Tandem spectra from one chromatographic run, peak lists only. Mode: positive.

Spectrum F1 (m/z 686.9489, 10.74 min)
{"peak_list": [[686.9487, 100], [421.2405, 6], [377.2180, 4], [333.1783, 4], [210.1148, 6], [188.1006, 8], [177.1088, 4], [166.0869, 5], [144.0754, 9], [133.0859, 9]]}

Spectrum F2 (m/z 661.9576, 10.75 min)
{"peak_list": [[657.3738, 16], [515.3396, 22], [485.3404, 18], [427.3050, 15], [419.2164, 17], [377.2139, 19], [333.1883, 23], [254.1427, 26], [221.1360, 22], [210.1129, 15], [188.1028, 38], [177.1122, 53], [166.0877, 40], [144.0765, 65], [133.0848, 100]]}

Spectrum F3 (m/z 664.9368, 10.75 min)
{"peak_list": [[664.9373, 100], [421.2340, 7], [399.2807, 4], [378.2267, 3], [377.2103, 7], [333.1864, 5], [221.1358, 5], [210.1164, 4], [188.1014, 6], [177.1121, 6], [166.0880, 7], [144.0770, 5], [133.0871, 8]]}

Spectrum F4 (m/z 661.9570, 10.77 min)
{"peak_list": [[659.4612, 38], [657.3699, 15], [523.2612, 16], [469.3350, 22], [463.2533, 16], [421.2426, 24], [333.1900, 24], [331.1668, 16], [287.1427, 18], [221.1376, 51], [210.1156, 17], [199.0928, 16], [188.1003, 21], [177.1105, 79], [166.0874, 38], [144.0761, 62], [133.0851, 100], [131.0683, 19]]}

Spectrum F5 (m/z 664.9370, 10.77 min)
{"peak_list": [[664.9382, 100], [421.2385, 3], [419.2220, 4], [377.2096, 6], [375.2057, 3], [333.1836, 4], [254.1389, 3], [221.1338, 4], [188.1015, 5], [177.1098, 8], [166.0888, 9], [144.0768, 5], [117.0910, 3]]}

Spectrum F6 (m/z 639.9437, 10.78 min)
{"peak_list": [[613.3512, 29], [485.3368, 27], [463.2570, 42], [421.2406, 55], [377.2089, 32], [334.1874, 26], [333.1862, 43], [289.1593, 39], [222.1385, 45], [199.1215, 30], [188.1018, 56], [177.1123, 100], [166.0908, 26], [144.0761, 53], [133.0853, 85]]}

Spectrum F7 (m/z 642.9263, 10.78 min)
{"peak_list": [[642.9254, 100], [421.2470, 8], [221.1390, 6], [188.1010, 5], [177.1103, 6], [166.0907, 6], [144.0750, 10]]}

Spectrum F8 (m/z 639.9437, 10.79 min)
{"peak_list": [[614.3304, 19], [613.3476, 24], [485.3380, 16], [455.3398, 15], [421.2325, 24], [377.2128, 21], [333.1877, 22], [331.1585, 17], [232.1235, 19], [221.1367, 37], [210.1157, 32], [188.1002, 27], [177.1105, 86], [166.0883, 60], [144.0744, 70], [133.0853, 100], [124.0837, 17], [102.0661, 28]]}

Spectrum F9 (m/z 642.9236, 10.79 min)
{"peak_list": [[642.9243, 100], [333.1860, 3], [221.1335, 4], [188.1014, 3], [177.1117, 4], [144.0756, 12], [133.0829, 7]]}

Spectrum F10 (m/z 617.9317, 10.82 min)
{"peak_list": [[615.4429, 48], [613.3409, 44], [529.3795, 21], [427.3015, 18], [421.2358, 19], [419.2231, 18], [377.2177, 20], [375.1955, 19], [333.1882, 22], [221.1358, 34], [210.1177, 22], [188.1039, 27], [177.1128, 74], [166.0904, 29], [144.0745, 46], [134.0887, 18], [133.0855, 100], [117.0891, 20]]}

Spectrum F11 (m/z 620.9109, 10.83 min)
{"peak_list": [[620.9126, 100], [401.3324, 4], [377.2134, 9], [289.1643, 4], [177.1121, 4], [166.0889, 5], [144.0781, 9], [133.0857, 12]]}

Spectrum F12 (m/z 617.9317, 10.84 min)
{"peak_list": [[613.3351, 24], [377.2150, 51], [333.1861, 24], [188.0999, 38], [166.0862, 23], [144.0767, 100], [133.0850, 75], [122.0638, 37], [117.0917, 22]]}

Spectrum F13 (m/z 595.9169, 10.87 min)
{"peak_list": [[377.2102, 38], [333.1871, 26], [210.1159, 25], [177.1115, 55], [166.0872, 44], [155.0976, 27], [144.0762, 53], [133.0869, 100], [111.1178, 24]]}

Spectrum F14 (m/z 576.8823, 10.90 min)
{"peak_list": [[576.8831, 100], [574.4146, 9], [421.2433, 9], [144.0753, 11]]}

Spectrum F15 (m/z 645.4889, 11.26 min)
{"peak_list": [[645.4901, 100]]}

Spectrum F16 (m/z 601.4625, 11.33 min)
{"peak_list": [[601.5629, 3], [601.4621, 100]]}

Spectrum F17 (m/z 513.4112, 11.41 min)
{"peak_list": [[513.4102, 100], [511.3997, 3]]}

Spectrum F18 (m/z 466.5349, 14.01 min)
{"peak_list": [[466.5339, 100], [270.3162, 5]]}

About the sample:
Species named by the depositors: Homo sapiens
Mass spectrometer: maXis
Material: child mattress dust
Health: no asthma
Dataset: Mattress Dust
